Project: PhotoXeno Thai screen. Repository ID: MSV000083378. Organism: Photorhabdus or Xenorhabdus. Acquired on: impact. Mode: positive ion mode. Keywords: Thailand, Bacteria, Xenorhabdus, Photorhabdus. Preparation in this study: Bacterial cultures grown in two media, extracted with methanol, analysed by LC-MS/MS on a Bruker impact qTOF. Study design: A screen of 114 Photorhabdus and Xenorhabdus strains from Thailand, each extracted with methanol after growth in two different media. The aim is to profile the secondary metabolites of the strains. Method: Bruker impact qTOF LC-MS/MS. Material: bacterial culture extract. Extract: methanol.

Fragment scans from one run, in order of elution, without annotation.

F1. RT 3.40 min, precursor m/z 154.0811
95.0597 <9>
101.0387 <6>
102.0454 <11>
103.0527 <9>
104.0480 <10>
105.0456 <17>
106.0627 <8>
107.0467 <6>
108.0794 <100>
109.0815 <22>
115.0535 <23>
128.0594 <8>
130.0641 <11>
131.0486 <27>
133.0646 <11>
135.0896 <11>
136.0785 <9>
139.0501 <7>
143.0716 <12>
144.0562 <9>
149.1065 <9>
150.0789 <7>

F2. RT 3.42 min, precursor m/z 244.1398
97.0747 <3>
99.0905 <3>
117.0558 <2>
118.0643 <45>
119.0674 <4>
127.0861 <7>
130.0643 <17>
140.1062 <3>
145.0758 <5>
155.0598 <12>
156.0663 <3>
157.0757 <20>
158.0817 <6>
169.0757 <2>
171.0915 <2>
181.0770 <2>
199.1225 <7>
209.1073 <6>
210.1122 <3>
226.1337 <100>
227.1368 <12>
244.1435 <3>

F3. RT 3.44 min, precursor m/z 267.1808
98.0587 <59>
105.0675 <25>
108.0546 <55>
115.0537 <35>
120.0438 <100>
129.0690 <54>
132.0804 <24>
134.0945 <26>
138.0540 <38>
147.0809 <23>
150.0910 <35>
157.0735 <75>
163.1226 <42>
164.1073 <44>
174.0919 <30>
175.0388 <26>
175.1219 <29>
202.0856 <62>
209.1106 <27>
224.1443 <51>
230.1160 <43>
248.1266 <27>

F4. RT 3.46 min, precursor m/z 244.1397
98.0593 <2>
110.0591 <2>
117.0564 <4>
118.0643 <47>
119.0674 <4>
127.0853 <7>
129.0693 <3>
130.0647 <16>
131.0686 <2>
140.1064 <5>
145.0759 <5>
155.0601 <14>
156.0668 <2>
157.0759 <25>
158.0830 <5>
181.0765 <3>
197.1057 <2>
199.1231 <8>
209.1072 <9>
226.1338 <100>
227.1373 <15>
244.1426 <3>

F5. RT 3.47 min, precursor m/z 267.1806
98.0595 <36>
107.0476 <26>
108.0545 <22>
120.0440 <74>
120.0787 <21>
138.0541 <37>
141.0708 <18>
150.0903 <20>
157.0731 <65>
161.1064 <25>
163.1219 <29>
164.1072 <44>
188.1066 <20>
193.1342 <27>
202.0855 <47>
209.1116 <34>
223.1347 <29>
224.1430 <100>
225.1460 <20>
230.1175 <28>
236.1432 <23>
251.1207 <19>

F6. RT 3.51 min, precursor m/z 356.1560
98.0590 <43>
108.0446 <37>
110.0693 <71>
110.0948 <53>
114.0885 <70>
128.0691 <75>
129.0999 <50>
135.0905 <53>
138.0539 <47>
149.1058 <49>
150.0897 <54>
156.0791 <78>
166.0968 <100>
184.1123 <43>
197.1267 <55>
212.1064 <54>
220.0886 <38>
221.0907 <38>
226.1402 <42>
227.1550 <70>
283.1453 <39>
296.1759 <62>

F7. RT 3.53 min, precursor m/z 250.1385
98.0577 <22>
105.0684 <11>
106.0648 <14>
108.0791 <13>
112.0755 <21>
117.0693 <12>
120.0808 <18>
128.0631 <14>
129.0694 <100>
134.0952 <10>
140.1062 <32>
146.0962 <17>
147.0805 <60>
148.0832 <14>
148.1140 <10>
149.1061 <17>
151.1211 <13>
159.0902 <13>
164.1067 <11>
203.1188 <11>
232.1327 <11>
236.1422 <14>

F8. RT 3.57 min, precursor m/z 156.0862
102.0390 <16>
103.0466 <22>
108.0797 <100>
109.0463 <14>
110.0538 <14>
115.0530 <22>
124.0516 <11>
128.0603 <14>
129.0684 <14>
130.0661 <11>
136.0747 <12>
141.0694 <21>
152.0614 <25>
153.0688 <14>
154.0648 <17>

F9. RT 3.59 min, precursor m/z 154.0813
102.0392 <61>
103.0469 <32>
108.0797 <58>
109.0460 <37>
115.0530 <84>
117.0568 <25>
118.0639 <31>
127.0534 <24>
128.0617 <47>
129.0676 <23>
130.0650 <35>
139.0536 <50>
140.0503 <32>
141.0697 <28>
151.0538 <38>
152.0154 <33>
152.0613 <100>

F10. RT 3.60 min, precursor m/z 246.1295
99.0904 <3>
117.0559 <4>
118.0643 <53>
119.0679 <6>
127.0861 <8>
128.0489 <2>
129.0698 <2>
130.0645 <21>
131.0668 <2>
140.1068 <4>
145.0755 <6>
155.0600 <16>
156.0670 <4>
157.0757 <25>
158.0820 <7>
181.0761 <3>
197.1069 <2>
199.1232 <7>
209.1072 <8>
226.1339 <100>
227.1371 <19>
244.1449 <3>

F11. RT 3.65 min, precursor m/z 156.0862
102.0390 <100>
103.0508 <81>
108.0800 <61>
109.0467 <50>
111.0599 <38>
115.0523 <46>
116.1062 <42>
118.0645 <31>
128.0609 <66>
129.0682 <37>
131.0488 <34>
141.0697 <63>
152.0154 <41>
152.0613 <42>

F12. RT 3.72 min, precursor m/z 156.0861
102.0391 <88>
103.0495 <51>
109.0464 <35>
115.0528 <77>
118.0636 <33>
128.0611 <71>
129.0688 <50>
141.0690 <48>
151.0859 <100>
152.0615 <82>
153.0686 <52>
154.0657 <37>

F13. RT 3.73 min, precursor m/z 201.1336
98.0953 <100>
99.0789 <12>
103.0530 <8>
109.0748 <17>
115.0530 <6>
116.1060 <100>
117.1091 <8>
123.0904 <11>
128.0610 <9>
129.0683 <9>
131.0490 <9>
135.0910 <33>
136.0987 <17>
138.1150 <6>
143.0720 <7>
144.1013 <13>
151.1221 <48>
156.0799 <47>
159.0442 <7>
162.1125 <11>
184.1122 <17>
199.1256 <9>

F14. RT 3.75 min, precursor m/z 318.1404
96.0676 <4>
115.0529 <7>
117.0692 <19>
120.0794 <4>
134.0959 <100>
135.0985 <8>
142.0643 <6>
151.0854 <4>
159.0920 <15>
164.0813 <3>
165.0899 <24>
166.0933 <4>
183.1000 <6>
204.1138 <4>
225.1453 <4>
226.1226 <12>
227.0884 <4>
227.1548 <4>
256.1441 <27>
257.1470 <4>
272.1397 <4>
274.1539 <6>

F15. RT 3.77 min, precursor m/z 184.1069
98.0951 <17>
103.0531 <20>
115.0532 <19>
117.0564 <18>
118.0644 <17>
120.0804 <65>
121.0873 <12>
128.0600 <15>
130.0644 <33>
132.0795 <10>
134.0950 <24>
143.0728 <12>
144.0803 <15>
145.0757 <13>
146.0845 <12>
146.0937 <11>
147.0914 <34>
148.0996 <12>
156.0806 <34>
160.1132 <12>
161.1070 <100>
172.1125 <23>

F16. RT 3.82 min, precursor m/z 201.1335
96.0796 <7>
98.0952 <11>
103.0532 <12>
109.0753 <32>
115.0530 <6>
116.1061 <13>
123.0910 <30>
128.0614 <9>
129.0689 <11>
131.0490 <5>
135.0910 <59>
136.0984 <42>
137.1059 <14>
138.1146 <15>
143.0733 <5>
151.1223 <100>
152.1263 <11>
156.0804 <65>
157.0838 <9>
169.0882 <6>
184.1123 <24>
199.1259 <15>

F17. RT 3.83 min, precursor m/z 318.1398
96.0670 <5>
115.0535 <4>
117.0691 <13>
134.0959 <65>
135.0989 <8>
142.0646 <5>
159.0914 <11>
165.0896 <21>
180.0811 <4>
183.0997 <4>
207.0918 <4>
218.1301 <4>
226.1220 <7>
230.1655 <6>
233.0944 <8>
234.1024 <28>
235.1057 <4>
256.1446 <22>
274.1550 <4>
276.1491 <100>
277.1523 <20>
318.1443 <14>

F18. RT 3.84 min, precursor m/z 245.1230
96.0797 <9>
115.0533 <3>
128.0614 <6>
129.0690 <10>
130.0653 <3>
138.0906 <3>
141.0697 <4>
143.0726 <10>
144.0780 <3>
155.0602 <3>
156.0803 <100>
157.0840 <11>
158.0963 <8>
167.0856 <3>
168.0817 <5>
169.0883 <9>
184.1120 <50>
185.1080 <32>
186.1114 <5>
201.1373 <3>
225.1022 <3>
227.1183 <5>

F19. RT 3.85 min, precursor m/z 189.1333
103.0530 <8>
106.0645 <15>
116.0486 <31>
117.0566 <10>
118.0642 <17>
120.0797 <64>
121.0850 <13>
122.0957 <10>
130.0654 <15>
131.0712 <10>
132.0803 <9>
134.0956 <24>
144.0441 <52>
144.0795 <17>
146.0949 <11>
147.0909 <28>
150.0908 <9>
159.0921 <8>
160.1111 <13>
161.1072 <100>
164.1073 <26>
172.1119 <21>

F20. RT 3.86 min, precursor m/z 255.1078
115.0557 <9>
130.0655 <7>
154.0644 <18>
156.0806 <5>
156.1013 <7>
165.1389 <4>
166.0654 <8>
167.0726 <23>
168.0804 <34>
169.0834 <5>
180.0801 <7>
181.0760 <35>
182.0954 <7>
183.0921 <14>
193.0767 <5>
209.1071 <16>
211.0867 <28>
211.1222 <18>
212.0898 <5>
223.0865 <6>
237.1024 <5>
253.1333 <100>

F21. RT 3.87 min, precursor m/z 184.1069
103.0531 <22>
106.0643 <22>
115.0524 <14>
117.0560 <14>
118.0641 <20>
120.0798 <91>
121.0868 <13>
128.0611 <10>
130.0642 <24>
131.0717 <11>
132.0790 <16>
134.0960 <27>
143.0714 <12>
144.0802 <27>
146.0958 <16>
147.0911 <48>
148.0999 <11>
156.0799 <10>
159.0925 <10>
160.1111 <13>
161.1073 <100>
172.1113 <22>

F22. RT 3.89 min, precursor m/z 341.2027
120.0800 <16>
128.0704 <31>
129.0699 <17>
129.1010 <16>
133.0848 <17>
168.0815 <26>
170.0972 <15>
172.1113 <27>
177.1023 <60>
195.0914 <92>
197.1074 <18>
200.1058 <62>
219.1118 <24>
229.1342 <17>
231.1490 <34>
237.1229 <100>
257.1296 <36>
258.1606 <20>
279.1519 <25>
292.1443 <53>
293.1448 <18>
294.1589 <26>

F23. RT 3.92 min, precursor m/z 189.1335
103.0531 <15>
106.0641 <16>
115.0536 <9>
116.0490 <9>
117.0567 <10>
118.0642 <15>
120.0800 <71>
121.0874 <15>
122.0948 <11>
130.0644 <15>
132.0801 <9>
134.0957 <23>
144.0440 <12>
144.0804 <21>
146.0944 <14>
147.0915 <30>
160.1118 <13>
161.1072 <100>
162.1100 <8>
164.1069 <22>
172.1116 <26>
187.1229 <10>

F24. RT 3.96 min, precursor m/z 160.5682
103.0405 <100>
105.0679 <16>
110.0478 <18>
115.0531 <51>
116.0488 <70>
117.0503 <56>
118.0630 <18>
120.0796 <23>
121.0749 <17>
124.0564 <15>
128.0618 <57>
129.0523 <24>
129.0695 <52>
130.0598 <45>
139.0530 <26>
146.0722 <21>
151.0524 <30>
152.0606 <27>
153.0684 <31>
154.0663 <18>
155.0602 <20>
156.0818 <16>

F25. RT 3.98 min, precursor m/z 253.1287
117.0565 <15>
129.0685 <6>
130.0643 <14>
154.0644 <40>
155.0627 <8>
156.0805 <15>
167.0727 <23>
168.0808 <32>
180.0683 <11>
181.0758 <100>
182.0813 <13>
182.0954 <20>
183.0916 <40>
184.0948 <5>
188.1065 <12>
193.0762 <8>
209.1072 <44>
210.1111 <6>
211.1231 <54>
212.1265 <7>
212.1423 <6>
240.1378 <11>

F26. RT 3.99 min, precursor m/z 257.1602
100.0329 <19>
115.0562 <39>
129.0685 <25>
130.0662 <27>
154.0648 <52>
156.0804 <17>
156.1014 <55>
165.1385 <32>
167.0728 <27>
168.0806 <41>
181.0762 <100>
182.0811 <18>
182.0952 <24>
183.0919 <52>
188.1068 <37>
209.1075 <45>
211.1225 <58>
212.1431 <19>
213.1422 <18>
240.1384 <43>
250.1585 <15>
255.1129 <20>

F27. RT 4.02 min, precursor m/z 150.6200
95.0587 <41>
96.0438 <36>
96.0799 <18>
103.0532 <26>
108.0676 <12>
108.0785 <13>
109.0759 <15>
115.0528 <37>
117.0686 <23>
120.0808 <15>
121.0752 <100>
122.0813 <17>
123.0895 <17>
124.0387 <18>
124.0762 <11>
128.0603 <15>
130.0644 <15>
135.0910 <39>
136.0982 <57>
144.0790 <29>
147.0904 <22>
149.1061 <32>

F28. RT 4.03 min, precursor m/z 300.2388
95.0588 <4>
108.0797 <4>
151.1222 <5>
154.0855 <6>
166.0647 <5>
167.0731 <8>
168.0805 <25>
169.0862 <4>
199.1222 <6>
200.1301 <8>
208.1118 <8>
210.1279 <5>
211.0862 <21>
212.0912 <6>
229.1697 <90>
230.1725 <15>
243.1498 <4>
253.1336 <100>
254.1369 <20>
259.1911 <4>
297.1608 <4>
300.2433 <9>

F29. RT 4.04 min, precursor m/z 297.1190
96.0433 <4>
108.0798 <3>
114.0541 <6>
120.0799 <5>
149.1069 <3>
151.1223 <4>
166.0642 <3>
167.0728 <6>
168.0809 <21>
169.0860 <3>
199.1228 <4>
200.1302 <5>
208.1118 <6>
210.1268 <3>
211.0863 <21>
212.0911 <3>
223.0866 <4>
229.1695 <55>
230.1734 <7>
237.1022 <3>
253.1334 <100>
254.1370 <16>

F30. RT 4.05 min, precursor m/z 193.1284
103.0530 <9>
105.0686 <11>
106.0639 <8>
108.0792 <11>
118.0643 <8>
120.0806 <14>
122.0589 <10>
130.0637 <8>
134.0964 <10>
135.0920 <6>
136.0755 <7>
136.1110 <16>
141.1022 <7>
144.0439 <7>
146.0591 <8>
148.1111 <10>
150.0908 <40>
163.0876 <10>
164.1072 <100>
165.1090 <15>
176.1064 <15>
189.1375 <6>

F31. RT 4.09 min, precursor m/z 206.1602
108.0788 <9>
109.0751 <16>
118.0636 <9>
119.0344 <13>
120.0795 <45>
121.0753 <15>
122.0837 <13>
134.0963 <9>
135.0911 <35>
136.0612 <21>
136.0972 <11>
137.1061 <36>
148.1105 <20>
149.1072 <13>
161.1078 <14>
162.1025 <16>
163.1210 <43>
178.1340 <79>
189.1382 <47>
190.1346 <18>
191.1414 <100>
192.1445 <11>

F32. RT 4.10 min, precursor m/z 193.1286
98.0584 <6>
103.0527 <6>
105.0698 <7>
106.0634 <6>
108.0797 <11>
120.0797 <15>
122.0593 <9>
130.0655 <6>
132.0799 <8>
134.0948 <10>
136.0739 <8>
136.1111 <19>
148.0754 <6>
148.1111 <8>
149.1069 <6>
150.0906 <35>
151.1224 <6>
163.0883 <7>
164.1069 <100>
165.1095 <13>
176.1062 <15>
189.1368 <6>

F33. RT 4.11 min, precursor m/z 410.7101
120.0800 <100>
121.0842 <8>
128.0699 <20>
129.1015 <20>
155.0792 <5>
203.0850 <8>
217.0961 <8>
219.0801 <14>
221.0962 <8>
229.1086 <8>
235.1082 <17>
252.1021 <11>
263.1035 <12>
265.0866 <23>
283.1755 <10>
309.1115 <7>
323.1926 <9>
364.2395 <9>
371.2198 <8>
407.1875 <7>
409.1842 <9>
410.7142 <10>

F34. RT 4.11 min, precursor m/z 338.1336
129.0700 <3>
174.0878 <4>
186.0918 <4>
214.1211 <3>
216.1024 <6>
226.1228 <17>
227.1245 <3>
236.1056 <2>
237.1141 <2>
249.1147 <2>
250.1212 <3>
264.1389 <4>
266.1530 <3>
275.0928 <8>
275.1217 <5>
278.1187 <3>
292.1323 <3>
296.0916 <2>
301.0715 <3>
310.1434 <4>
320.1783 <6>
338.1386 <100>

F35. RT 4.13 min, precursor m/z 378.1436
112.0759 <14>
120.0798 <11>
128.0701 <9>
129.0702 <13>
129.1015 <12>
136.0746 <10>
150.0910 <10>
172.0906 <13>
172.1098 <15>
176.1080 <21>
177.1008 <18>
198.0657 <15>
200.1071 <88>
201.1098 <10>
224.1436 <9>
233.1644 <15>
235.1543 <9>
237.1239 <20>
238.1327 <29>
243.0873 <100>
244.0899 <13>
279.1512 <11>

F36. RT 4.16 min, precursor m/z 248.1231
105.0327 <12>
110.0593 <11>
111.0667 <16>
115.0533 <54>
117.0550 <11>
117.0689 <15>
129.0690 <16>
140.1062 <100>
141.0695 <12>
141.1093 <13>
156.0802 <18>
158.0960 <13>
167.0735 <12>
176.1067 <13>
182.0958 <15>
185.1072 <14>
200.1075 <18>
210.0913 <53>
211.0939 <12>
215.1179 <13>
228.1019 <94>
229.1047 <14>

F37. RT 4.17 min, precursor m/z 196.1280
105.0687 <18>
106.0643 <32>
107.0713 <13>
107.0839 <20>
108.0795 <26>
120.0802 <68>
121.0875 <45>
122.0955 <41>
134.0959 <39>
135.1029 <26>
136.1111 <19>
140.0700 <10>
148.0753 <10>
148.1112 <13>
149.0826 <23>
150.0908 <41>
150.1271 <63>
164.1068 <100>
165.1091 <13>
176.1065 <14>
178.1222 <39>
193.1329 <22>

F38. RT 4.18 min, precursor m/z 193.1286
105.0687 <16>
106.0643 <31>
107.0716 <13>
107.0840 <12>
108.0797 <26>
120.0798 <80>
121.0876 <45>
122.0593 <10>
122.0956 <47>
134.0956 <35>
135.1033 <23>
136.1107 <19>
140.0700 <11>
148.0753 <16>
148.1110 <15>
149.0831 <20>
150.0904 <46>
150.1274 <55>
164.1069 <100>
165.1093 <10>
176.1070 <13>
178.1222 <42>

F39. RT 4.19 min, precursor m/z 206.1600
98.0581 <7>
108.0803 <10>
109.0749 <12>
120.0806 <9>
121.0754 <10>
122.0830 <13>
133.0752 <7>
134.0705 <8>
135.0907 <45>
136.0971 <9>
137.1065 <39>
148.0877 <9>
149.1075 <9>
161.1082 <9>
162.1034 <26>
163.1191 <31>
178.1337 <96>
179.1364 <8>
189.1386 <45>
190.1353 <15>
191.1417 <100>
192.1443 <13>

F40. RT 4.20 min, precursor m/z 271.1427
121.0100 <36>
128.0524 <61>
129.0690 <14>
134.0833 <19>
135.0918 <15>
136.0988 <14>
148.0987 <13>
150.0907 <12>
151.1219 <14>
156.0801 <20>
163.1229 <100>
164.1075 <39>
164.1256 <14>
165.1385 <34>
177.1386 <20>
184.1126 <29>
193.1335 <38>
205.1340 <19>
211.1265 <100>
226.1331 <15>
237.1025 <15>
253.1367 <69>

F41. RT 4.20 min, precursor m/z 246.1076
105.0325 <17>
111.0666 <14>
115.0536 <69>
117.0690 <23>
128.0612 <25>
129.0689 <27>
132.0440 <17>
140.1066 <91>
141.0697 <57>
143.0729 <34>
144.0799 <20>
156.0804 <31>
158.0963 <71>
176.1072 <14>
182.0964 <14>
185.1077 <26>
186.1278 <48>
200.1066 <30>
210.0909 <54>
225.1382 <15>
228.1024 <100>
243.1126 <17>

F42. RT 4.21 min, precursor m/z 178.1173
106.0645 <34>
107.0605 <13>
107.0839 <14>
108.0799 <22>
109.0750 <100>
115.0536 <21>
117.0559 <13>
117.0693 <19>
118.0634 <19>
119.0717 <25>
120.0798 <47>
121.0755 <39>
122.0840 <28>
122.0931 <27>
128.0625 <12>
132.0792 <13>
134.0960 <88>
135.0920 <41>
136.0996 <19>
137.1054 <16>
149.1069 <59>
150.1147 <43>

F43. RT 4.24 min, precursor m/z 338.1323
129.0689 <12>
179.0815 <18>
214.1222 <35>
220.0873 <9>
221.0706 <13>
245.0818 <13>
246.0661 <19>
248.0816 <8>
248.1196 <13>
256.1447 <14>
273.0773 <17>
273.1714 <9>
275.0927 <100>
275.1207 <50>
276.0956 <18>
276.1248 <10>
301.0721 <38>
303.1524 <16>
319.0818 <8>
320.1793 <65>
321.1813 <14>
338.1374 <10>

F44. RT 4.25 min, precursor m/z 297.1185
96.0797 <32>
98.0590 <56>
99.0664 <32>
106.0644 <68>
108.0798 <99>
131.0516 <68>
134.0600 <53>
136.0744 <32>
149.1070 <70>
156.0803 <79>
179.1555 <38>
184.1117 <69>
192.0942 <53>
210.1279 <39>
211.1262 <35>
220.0882 <100>
229.1706 <91>
230.1208 <49>
236.1505 <44>
253.1330 <60>
255.1504 <39>
262.0976 <89>

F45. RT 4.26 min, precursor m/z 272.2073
120.0795 <10>
128.0533 <19>
129.0693 <17>
135.0924 <7>
150.0908 <9>
156.0805 <57>
157.0846 <7>
163.1225 <30>
164.1071 <23>
165.1385 <9>
166.1225 <11>
184.1120 <100>
185.1160 <13>
193.1332 <28>
201.1385 <18>
210.1274 <36>
211.1268 <31>
212.1287 <11>
237.1024 <11>
238.1594 <16>
245.1525 <8>
253.1361 <24>

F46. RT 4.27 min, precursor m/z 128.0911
95.0444 <12>
96.0498 <12>
98.0533 <26>
100.0756 <14>
102.0013 <20>
102.0447 <13>
103.0538 <91>
107.0250 <12>
114.0808 <15>
115.0534 <100>
117.0576 <26>
118.0664 <32>
119.0701 <11>
120.0793 <18>

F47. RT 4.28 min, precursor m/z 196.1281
105.0687 <20>
106.0641 <26>
107.0715 <15>
107.0839 <17>
108.0797 <30>
120.0799 <49>
121.0876 <29>
122.0956 <31>
134.0959 <29>
135.1033 <20>
136.0745 <11>
136.1112 <16>
140.0700 <20>
148.1115 <14>
149.0822 <14>
150.0905 <39>
150.1272 <57>
164.1071 <100>
165.1093 <11>
176.1076 <14>
178.1228 <41>
193.1337 <18>

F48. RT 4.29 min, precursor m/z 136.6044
102.0468 <5>
103.0545 <6>
104.0473 <12>
106.0631 <6>
110.0593 <7>
111.0666 <6>
114.0802 <35>
115.0535 <51>
116.0608 <12>
117.0532 <8>
117.0683 <6>
118.0645 <11>
120.0804 <7>
123.0875 <5>
127.0543 <15>
128.0612 <100>
129.0686 <88>
130.0676 <10>
132.0815 <7>

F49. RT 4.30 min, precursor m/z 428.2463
110.0717 <12>
110.0964 <19>
120.0798 <15>
128.0698 <11>
129.1024 <18>
143.1165 <16>
171.1138 <16>
193.1335 <26>
196.1327 <13>
205.0984 <10>
211.1452 <13>
256.1422 <12>
257.1737 <12>
274.1557 <100>
275.1596 <17>
286.1416 <19>
312.1877 <11>
382.2490 <15>
383.2373 <12>
387.2045 <10>
426.2128 <13>
428.2502 <44>

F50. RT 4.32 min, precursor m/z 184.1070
103.0547 <13>
104.0486 <12>
107.0727 <12>
109.0848 <13>
115.0530 <100>
117.0586 <17>
118.0646 <27>
120.0800 <16>
121.0866 <15>
128.0626 <27>
129.0689 <29>
135.0902 <17>
136.0750 <29>
141.0690 <19>
142.0652 <27>
143.0722 <43>
147.0540 <22>
151.0857 <21>
152.0629 <14>
156.0797 <47>
158.0974 <20>
161.1077 <14>

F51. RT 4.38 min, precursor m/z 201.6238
101.0933 <11>
103.0532 <8>
104.0488 <7>
115.0537 <11>
117.0588 <12>
118.0650 <15>
121.0746 <14>
129.0690 <7>
130.0646 <20>
135.0913 <9>
143.0709 <7>
144.0800 <12>
149.1068 <10>
151.1219 <9>
152.0702 <11>
156.0801 <14>
157.0767 <19>
158.0835 <36>
171.0928 <8>
197.1066 <16>
198.1141 <10>
199.1231 <100>

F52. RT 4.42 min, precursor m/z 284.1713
100.0742 <10>
115.0532 <12>
120.0792 <12>
135.0924 <10>
144.0456 <11>
151.1227 <10>
158.0609 <10>
186.0912 <62>
187.0959 <9>
191.0855 <56>
192.0930 <90>
193.0964 <23>
196.1342 <11>
202.0788 <17>
203.0846 <20>
204.0917 <14>
205.1006 <11>
220.0884 <100>
221.0916 <22>
223.1237 <10>
235.1131 <10>
242.1291 <10>

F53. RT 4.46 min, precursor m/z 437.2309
112.0853 <4>
129.1022 <6>
130.0641 <3>
136.0745 <3>
140.0529 <5>
164.1078 <3>
166.0702 <5>
166.0967 <5>
167.1169 <3>
193.1341 <8>
217.1174 <3>
224.1433 <4>
226.1186 <14>
331.1814 <7>
352.2382 <3>
377.1871 <4>
380.1096 <3>
394.2137 <4>
394.2591 <19>
395.2303 <3>
395.2639 <4>
437.2354 <100>

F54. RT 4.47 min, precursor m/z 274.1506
98.0584 <22>
110.0592 <19>
117.0689 <26>
120.0801 <36>
128.0636 <21>
128.0806 <52>
129.0691 <57>
131.0844 <34>
141.0691 <16>
146.0955 <37>
148.1110 <16>
150.0915 <19>
154.1221 <100>
156.1013 <34>
164.1069 <45>
166.1225 <37>
193.1328 <45>
212.1271 <24>
214.0320 <15>
214.1439 <58>
215.0399 <18>
232.1328 <18>

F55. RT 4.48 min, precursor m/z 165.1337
103.0535 <65>
105.0702 <30>
106.0656 <31>
107.0735 <28>
108.0800 <36>
109.0753 <20>
117.0566 <31>
117.0682 <31>
118.0644 <33>
120.0812 <66>
122.0585 <32>
122.0954 <43>
124.0736 <20>
127.0521 <21>
128.0619 <78>
129.0690 <100>
130.0645 <43>
134.0955 <44>
135.0907 <53>
136.1014 <37>
144.0807 <25>
155.0589 <20>

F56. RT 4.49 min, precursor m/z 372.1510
98.0960 <14>
100.0739 <36>
105.0326 <14>
112.0859 <100>
128.0698 <27>
129.1012 <22>
143.0823 <14>
154.0867 <14>
156.0802 <15>
158.0976 <21>
170.0966 <19>
183.0926 <26>
186.0908 <17>
196.1113 <14>
202.1227 <23>
211.0882 <24>
218.1184 <17>
234.1224 <14>
237.0654 <50>
244.1187 <24>
255.0750 <16>
292.1454 <21>

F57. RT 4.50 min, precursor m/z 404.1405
96.0789 <23>
105.0329 <23>
112.0846 <33>
120.0806 <22>
128.0713 <33>
129.0677 <23>
129.1005 <25>
136.0753 <28>
146.0949 <27>
152.0807 <24>
161.0699 <39>
179.0817 <100>
185.1191 <30>
203.1177 <23>
210.1287 <27>
237.1393 <23>
262.1187 <30>
293.1635 <29>
314.1508 <77>
315.1497 <22>
362.2247 <26>
364.2383 <81>

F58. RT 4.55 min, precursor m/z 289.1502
107.0484 <11>
113.0574 <18>
117.0689 <30>
129.0687 <29>
130.0652 <14>
134.0958 <100>
135.0977 <16>
136.0749 <17>
141.0691 <14>
156.0807 <16>
158.0596 <21>
184.1114 <16>
186.1277 <53>
199.0928 <11>
204.1128 <21>
212.1067 <20>
225.1390 <19>
228.1385 <14>
248.1293 <13>
272.1388 <12>
285.1593 <33>
286.1620 <24>

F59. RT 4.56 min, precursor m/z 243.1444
96.0435 <3>
105.0326 <9>
107.0478 <2>
115.0535 <4>
117.0689 <12>
120.0795 <2>
128.0613 <4>
129.0691 <5>
133.0760 <4>
134.0949 <6>
138.0910 <8>
143.0733 <2>
144.0802 <5>
147.0911 <20>
148.0968 <3>
156.0803 <6>
170.0969 <3>
180.1020 <6>
184.1114 <3>
198.1279 <5>
225.1385 <100>
226.1419 <15>

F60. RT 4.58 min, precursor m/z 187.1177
109.0744 <24>
115.0537 <13>
116.0486 <14>
117.0569 <15>
117.0683 <13>
118.0633 <34>
119.0706 <9>
120.0790 <24>
128.0479 <12>
128.0616 <10>
130.0639 <19>
135.0910 <9>
141.0690 <8>
144.0806 <14>
145.0662 <14>
145.0732 <15>
146.0600 <15>
159.0795 <14>
161.1079 <13>
163.0865 <36>
172.0870 <100>
173.0940 <17>
